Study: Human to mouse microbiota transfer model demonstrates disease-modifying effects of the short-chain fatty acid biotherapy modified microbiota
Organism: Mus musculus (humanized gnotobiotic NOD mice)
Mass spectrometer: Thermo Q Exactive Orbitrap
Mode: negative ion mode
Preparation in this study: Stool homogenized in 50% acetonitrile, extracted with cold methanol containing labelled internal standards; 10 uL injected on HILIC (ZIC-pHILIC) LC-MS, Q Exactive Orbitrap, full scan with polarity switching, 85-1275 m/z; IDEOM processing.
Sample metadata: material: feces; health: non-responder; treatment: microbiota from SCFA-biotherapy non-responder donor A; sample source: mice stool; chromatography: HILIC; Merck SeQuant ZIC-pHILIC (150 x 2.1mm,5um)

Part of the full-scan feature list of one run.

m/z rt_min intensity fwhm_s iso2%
355.235 11.76 2.8e5 27 -
277.129 11.76 2.2e5 18 -
322.116 11.78 8.1e5 25 -
211.072 11.78 4.3e5 20 -
230.103 11.78 3.6e5 81 -
415.173 11.78 2.8e5 40 -
713.472 11.78 2.4e5 18 -
151.026 11.79 2.0e6 15 -
153.039 11.79 1.5e6 17 -
289.056 11.79 3.1e5 17 -
282.097 11.79 2.7e5 69 -
287.192 11.79 2.6e5 32 -
225.099 11.81 9.1e5 17 -
325.116 11.81 3.8e5 24 -
339.192 11.81 3.8e5 12 -
346.162 11.82 3.7e5 25 -
123.045 11.82 3.0e5 25 -
358.092 11.82 2.5e5 17 -
251.077 11.84 2.3e6 45 -
242.078 11.84 1.8e6 17 -
293.088 11.84 9.0e5 129 -
227.055 11.84 7.0e5 59 -
349.162 11.84 3.9e5 16 -
329.147 11.84 3.9e5 25 -
444.246 11.84 3.6e5 17 -
277.039 11.84 3.4e5 14 -
339.119 11.84 2.8e5 18 -
296.123 11.84 2.4e5 13 -
463.185 11.84 2.3e5 22 -
178.072 11.84 2.2e5 21 -
286.189 11.85 1.7e6 31 -
416.214 11.85 5.4e5 21 -
347.111 11.85 4.8e5 16 -
256.094 11.85 2.9e5 35 -
287.096 11.85 2.7e5 18 -
158.082 11.85 2.5e5 51 -
220.040 11.87 1.1e6 14 -
319.115 11.87 9.3e5 16 -
298.092 11.87 2.9e5 90 -
279.072 11.87 2.7e5 60 -
